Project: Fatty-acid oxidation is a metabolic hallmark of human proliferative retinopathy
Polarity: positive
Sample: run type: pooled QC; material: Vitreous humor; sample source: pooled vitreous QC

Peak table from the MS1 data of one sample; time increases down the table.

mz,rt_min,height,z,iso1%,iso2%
184.073,6.71,8.9e4,-,-,-
276.160,6.71,3.5e5,1,20,-
184.986,6.71,2.5e5,-,-,-
303.884,6.71,1.5e5,-,-,-
158.961,6.71,1.3e5,-,-,-
494.812,6.71,1.0e5,-,-,-
329.316,6.73,2.5e5,1,20,-
117.066,6.74,1.3e6,1,4,-
174.014,6.75,5.0e5,1,4,-
144.138,6.75,4.9e5,1,9,-
732.554,6.75,1.9e5,1,43,-
734.570,6.76,4.3e5,1,38,-
130.050,6.76,3.2e5,-,-,-
319.167,6.76,1.1e5,-,-,-
231.972,6.76,8.7e4,-,-,-
80.948,6.77,2.9e5,-,-,-
309.181,6.77,1.0e5,-,-,-
120.081,6.78,1.3e6,-,-,-
520.333,6.78,4.0e5,1,24,-
128.131,6.78,5.9e5,-,-,-
756.552,6.80,1.1e5,1,42,-
217.107,6.81,6.6e5,1,13,26
393.309,6.81,6.1e5,1,21,-
371.327,6.81,3.5e5,1,22,-
268.091,6.81,2.9e5,1,12,-
246.109,6.81,1.1e5,-,-,-
88.076,6.82,5.8e5,1,5,-
149.060,6.82,4.7e5,1,11,-
131.049,6.82,3.2e5,1,11,-
365.106,6.82,2.4e5,-,-,-
103.054,6.82,1.3e5,-,-,-
190.086,6.82,1.2e5,-,-,-
361.075,6.82,1.0e5,-,-,-
405.161,6.83,2.1e5,1,18,-
157.110,6.83,2.1e5,-,-,-
188.068,6.83,1.3e5,-,-,-
166.083,6.83,1.3e5,-,-,-
287.993,6.83,1.2e5,-,-,-
109.092,6.83,1.2e5,-,-,-
274.086,6.83,1.1e5,-,-,-
